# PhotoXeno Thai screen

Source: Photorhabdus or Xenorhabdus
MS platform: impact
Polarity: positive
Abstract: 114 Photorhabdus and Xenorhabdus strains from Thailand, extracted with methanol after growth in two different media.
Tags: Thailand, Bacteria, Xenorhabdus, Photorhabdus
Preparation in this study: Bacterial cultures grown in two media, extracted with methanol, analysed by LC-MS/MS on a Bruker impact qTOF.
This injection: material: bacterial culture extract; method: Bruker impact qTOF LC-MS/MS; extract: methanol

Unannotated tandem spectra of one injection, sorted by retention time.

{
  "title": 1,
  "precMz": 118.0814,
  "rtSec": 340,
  "peakList": [[95.0485,0.194],[102.0442,0.106],[103.0531,1.000],[104.0523,0.178],[105.0434,0.317],[114.1236,0.161]]
}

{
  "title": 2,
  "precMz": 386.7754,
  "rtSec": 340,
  "peakList": [[100.1109,0.053],[120.0799,1.000],[121.0832,0.085],[237.1231,0.153],[267.1490,0.219],[268.1523,0.040],[295.1440,0.057]]
}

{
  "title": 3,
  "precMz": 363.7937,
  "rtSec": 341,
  "peakList": [[100.1109,1.000],[101.1142,0.067],[128.1063,0.226],[156.1015,0.161],[173.0809,0.071],[213.1959,0.048],[241.1911,0.065],[357.2970,0.192]]
}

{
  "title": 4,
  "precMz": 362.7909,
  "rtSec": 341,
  "peakList": [[100.1109,1.000],[101.1143,0.064],[128.1063,0.314],[156.1015,0.227],[199.1804,0.067],[213.1960,0.047],[241.1910,0.077],[354.2769,0.065],[357.2973,0.144],[362.7943,0.081]]
}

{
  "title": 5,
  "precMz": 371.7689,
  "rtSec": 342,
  "peakList": [[100.1109,1.000],[101.1142,0.060],[114.0907,0.076],[118.0677,0.127],[128.1064,0.177],[142.0858,0.066],[156.1016,0.146],[217.1367,0.051],[231.1525,0.110],[244.2133,0.048],[245.1318,0.045],[259.1474,0.097],[357.2972,0.130],[371.7725,0.148]]
}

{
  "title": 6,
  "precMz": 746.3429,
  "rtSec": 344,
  "peakList": [[100.1108,0.319],[120.0802,0.801],[121.0830,0.055],[237.1235,0.433],[238.1273,0.083],[259.1473,0.042],[267.1491,0.772],[268.1526,0.143],[295.1440,0.667],[296.1469,0.143],[372.2322,0.043],[384.1915,1.000],[385.1948,0.222],[386.2479,0.066],[499.3318,0.045],[742.5356,0.291],[743.5381,0.163],[744.5362,0.062]]
}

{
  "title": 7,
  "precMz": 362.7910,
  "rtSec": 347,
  "peakList": [[100.1109,1.000],[101.1142,0.063],[114.0911,0.043],[128.1063,0.444],[156.1015,0.330],[199.1803,0.153],[213.1960,0.041],[227.1777,0.099],[241.1911,0.095],[244.2132,0.086],[354.2766,0.175],[362.7941,0.115]]
}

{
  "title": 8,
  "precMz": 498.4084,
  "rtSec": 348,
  "peakList": [[100.1106,1.000],[114.0916,0.113],[120.0799,0.109],[128.1061,0.587],[129.1023,0.198],[156.1016,0.396],[199.1818,0.133],[227.1755,0.175],[343.2821,0.132],[354.2757,0.287],[362.7946,0.783],[363.2941,0.163],[371.3128,0.727],[372.3168,0.119],[396.2936,0.122],[406.2990,0.203],[456.3665,0.097],[494.2714,0.431],[494.7719,0.827],[495.2729,0.298],[495.7738,0.101],[498.4128,0.413]]
}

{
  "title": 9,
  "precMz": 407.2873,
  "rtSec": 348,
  "peakList": [[100.1106,0.139],[114.0906,0.795],[142.0859,1.000],[143.0891,0.072],[169.1339,0.134],[173.0811,0.065],[196.1330,0.067],[217.1366,0.598],[218.1408,0.061],[227.1749,0.065],[230.1970,0.082],[245.1316,0.544],[246.1345,0.080],[255.1704,0.077],[285.2280,0.080],[314.2143,0.079],[343.2816,0.275],[344.2846,0.060],[358.2160,0.881],[359.2190,0.168],[370.2906,0.054],[407.2913,0.469]]
}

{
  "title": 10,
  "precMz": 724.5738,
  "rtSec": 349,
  "peakList": [[100.1110,0.457],[101.1139,0.033],[128.1060,0.039],[156.1019,0.033],[199.1800,0.055],[210.1492,0.027],[213.1968,0.020],[224.1641,0.132],[227.1755,0.077],[241.1915,0.036],[354.2751,0.255],[355.2779,0.052],[368.2906,0.047],[371.3128,0.059],[481.3746,0.164],[482.3775,0.038],[498.4123,0.021],[554.9319,0.047],[555.4327,0.027],[724.5785,1.000]]
}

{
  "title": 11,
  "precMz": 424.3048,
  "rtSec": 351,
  "peakList": [[129.1017,0.051],[232.1183,0.071],[370.2900,0.139],[390.2894,0.043],[396.2935,0.416],[396.9623,0.109],[400.2933,0.158],[400.9605,0.059],[406.2971,1.000],[406.9654,0.270],[407.2998,0.072],[412.3005,0.304],[412.9692,0.077],[418.3046,0.137],[421.7887,0.118],[422.2905,0.042],[424.3002,0.073]]
}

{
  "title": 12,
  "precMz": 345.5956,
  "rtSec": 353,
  "peakList": [[100.1112,1.000],[114.0903,0.283],[127.0384,0.091],[128.1067,0.258],[129.1022,0.315],[142.0859,0.287],[156.1016,0.260],[185.1650,0.246],[199.1811,0.333],[202.1913,0.087],[213.1605,0.153],[227.1758,0.297],[230.1978,0.129],[241.1919,0.098],[257.1985,0.091],[294.8918,0.198],[320.1862,0.102],[331.2639,0.090],[340.2605,0.244],[340.9271,0.078],[342.2714,0.081],[343.2820,0.735]]
}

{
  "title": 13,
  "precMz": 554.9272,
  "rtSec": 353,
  "peakList": [[129.1018,0.077],[130.1053,0.005],[257.1974,0.026],[258.1993,0.005],[312.2893,0.023],[313.2933,0.006],[370.2894,0.010],[385.2931,0.048],[385.7935,0.014],[386.2954,0.006],[441.8350,0.010],[490.8822,0.009],[513.3868,0.011],[545.9268,0.019],[546.4214,0.021],[546.9215,0.010],[554.9312,1.000]]
}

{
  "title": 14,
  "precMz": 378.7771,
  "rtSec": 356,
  "peakList": [[100.1110,1.000],[101.1143,0.064],[118.0678,0.051],[128.1063,0.156],[156.1016,0.123],[231.1526,0.098],[259.1476,0.092],[371.3129,0.239],[372.3159,0.049],[378.7802,0.106]]
}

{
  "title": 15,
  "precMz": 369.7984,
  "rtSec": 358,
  "peakList": [[100.1109,1.000],[101.1142,0.061],[128.1063,0.177],[156.1015,0.131],[213.1960,0.057],[241.1910,0.066],[368.2906,0.070],[369.8020,0.063]]
}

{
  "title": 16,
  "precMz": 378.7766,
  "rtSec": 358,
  "peakList": [[100.1109,1.000],[101.1143,0.064],[128.1063,0.140],[156.1016,0.117],[231.1526,0.090],[259.1476,0.094],[371.3127,0.237],[372.3158,0.046],[378.7802,0.118]]
}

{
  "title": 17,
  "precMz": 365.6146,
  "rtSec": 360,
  "peakList": [[100.1109,1.000],[101.1143,0.045],[128.1063,0.089],[156.1015,0.113],[213.1960,0.084],[241.1910,0.099]]
}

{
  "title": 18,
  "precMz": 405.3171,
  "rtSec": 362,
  "peakList": [[100.1110,1.000],[114.0910,0.122],[128.1066,0.138],[129.1023,0.061],[142.0859,0.106],[156.1012,0.183],[199.1804,0.163],[212.0680,0.087],[213.1959,0.073],[227.1755,0.158],[241.1906,0.109],[289.1593,0.055],[326.2336,0.056],[340.2597,0.156],[343.2820,0.067],[354.2770,0.069],[368.2906,0.081],[369.8018,0.462],[370.3032,0.152],[371.3136,0.216],[372.3148,0.057],[405.3207,0.109]]
}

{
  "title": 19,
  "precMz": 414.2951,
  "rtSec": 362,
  "peakList": [[100.1112,0.500],[114.0904,0.808],[118.0680,0.086],[128.1066,0.330],[142.0857,0.994],[144.0804,0.119],[156.1018,0.391],[169.1331,0.133],[210.1488,0.106],[217.1369,0.706],[218.1395,0.098],[230.1975,0.150],[245.1320,0.746],[246.1351,0.089],[269.1864,0.117],[292.2361,0.152],[343.2815,0.393],[357.2970,0.118],[358.2159,1.000],[359.2191,0.202],[372.2321,0.178],[414.2991,0.771]]
}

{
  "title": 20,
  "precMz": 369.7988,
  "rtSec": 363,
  "peakList": [[100.1110,1.000],[101.1143,0.064],[128.1064,0.159],[156.1016,0.128],[213.1962,0.062],[241.1913,0.071],[368.2909,0.085],[369.8022,0.085]]
}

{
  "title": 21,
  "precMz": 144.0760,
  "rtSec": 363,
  "peakList": [[103.0534,0.063],[115.0535,1.000],[116.0588,0.128],[117.0568,0.613],[117.0683,0.432],[118.0624,0.062],[127.0537,0.139],[128.0494,0.110],[142.0645,0.142],[144.0798,0.870]]
}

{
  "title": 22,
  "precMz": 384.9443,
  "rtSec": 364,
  "peakList": [[100.1109,0.179],[104.0519,0.101],[120.0805,0.055],[129.1016,0.164],[142.0861,0.054],[156.1017,0.047],[188.1755,0.044],[189.1232,0.044],[227.1758,0.042],[257.1973,0.040],[259.2311,0.050],[300.8781,0.044],[340.2602,0.062],[368.2896,0.039],[376.7806,0.044],[378.2834,0.055],[378.9437,0.132],[379.2772,0.118],[380.9440,0.061],[381.9532,0.082],[382.2875,0.043],[384.9475,1.000]]
}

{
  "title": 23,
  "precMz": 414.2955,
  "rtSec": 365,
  "peakList": [[100.1106,0.482],[104.0520,0.126],[114.0907,0.733],[128.1064,0.236],[129.1017,0.200],[142.0857,1.000],[144.0807,0.207],[156.1016,0.379],[169.1335,0.147],[190.0859,0.127],[217.1369,0.623],[245.1317,0.685],[292.2363,0.127],[314.2148,0.171],[316.2305,0.826],[317.2336,0.150],[343.2818,0.303],[357.2972,0.160],[358.2158,0.964],[359.2186,0.172],[372.2313,0.135],[414.2988,0.786]]
}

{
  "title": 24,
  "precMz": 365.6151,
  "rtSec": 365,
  "peakList": [[100.1110,1.000],[101.1141,0.048],[128.1062,0.097],[156.1014,0.124],[213.1961,0.077],[241.1910,0.098]]
}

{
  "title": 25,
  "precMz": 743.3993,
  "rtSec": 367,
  "peakList": [[131.0694,0.062],[133.0854,1.000],[175.0969,0.063],[177.1122,0.293],[221.1387,0.109],[265.1638,0.057],[283.1765,0.050],[316.2321,0.054],[327.2010,0.065],[404.9666,0.051],[415.2549,0.059],[440.9743,0.047],[441.3053,0.044],[451.3094,0.047],[474.9904,0.050],[569.9099,0.049],[576.9178,0.046],[648.9700,0.069],[649.4700,0.048],[743.4061,0.323]]
}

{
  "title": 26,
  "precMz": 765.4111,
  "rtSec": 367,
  "peakList": [[95.0480,0.045],[131.0703,0.078],[133.0854,1.000],[134.0890,0.067],[155.0705,0.053],[175.0958,0.074],[177.1121,0.384],[199.0961,0.056],[219.1237,0.043],[221.1383,0.093],[239.1485,0.046],[265.1647,0.056],[283.1749,0.073],[287.1492,0.046],[327.2020,0.058],[331.1745,0.049],[371.2264,0.059],[415.2550,0.051],[765.4159,0.620]]
}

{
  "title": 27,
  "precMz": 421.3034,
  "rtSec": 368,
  "peakList": [[100.1109,1.000],[101.1144,0.065],[114.0903,0.193],[118.0677,0.095],[128.1061,0.166],[142.0856,0.194],[156.1016,0.140],[217.1363,0.051],[227.1755,0.051],[230.1970,0.043],[231.1525,0.116],[245.1317,0.065],[259.1477,0.100],[340.2602,0.049],[343.2819,0.124],[357.2975,0.108],[362.7763,0.063],[372.2315,0.169],[421.3067,0.286]]
}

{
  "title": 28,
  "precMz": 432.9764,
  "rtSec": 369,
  "peakList": [[129.1016,0.056],[279.1702,0.061],[378.9621,0.069],[379.2961,0.048],[404.9656,0.390],[405.2996,0.270],[408.9658,0.139],[409.2993,0.130],[414.9692,1.000],[415.3036,0.732],[415.9718,0.081],[420.9727,0.335],[421.3068,0.247],[424.2978,0.056],[426.9760,0.156],[427.3110,0.124],[430.2923,0.054],[432.9797,0.046]]
}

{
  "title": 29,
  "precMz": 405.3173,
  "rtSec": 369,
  "peakList": [[100.1109,0.825],[114.0904,0.684],[128.1064,0.408],[129.1025,0.096],[133.0858,0.076],[142.0858,0.846],[156.1015,0.461],[199.1804,0.641],[200.1839,0.076],[227.1759,0.654],[228.1786,0.088],[230.1974,0.088],[241.1905,0.101],[269.1858,0.102],[292.2369,0.158],[340.2599,1.000],[341.2629,0.187],[343.2815,0.271],[354.2754,0.227],[357.2973,0.129],[378.9626,0.097],[405.3210,0.430]]
}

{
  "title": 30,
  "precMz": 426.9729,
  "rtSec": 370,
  "peakList": [[100.1109,0.503],[128.1060,0.250],[129.1021,0.213],[232.1177,0.527],[343.2815,0.353],[357.2971,0.233],[363.2780,0.437],[400.2935,0.576],[400.9635,0.265],[404.2936,0.219],[404.9641,0.274],[405.2966,0.180],[406.2970,0.250],[410.2974,1.000],[410.9673,0.601],[411.3023,0.298],[414.9698,0.324],[415.3032,0.177],[416.3006,0.381],[416.9707,0.235],[422.3045,0.225],[424.2935,0.181]]
}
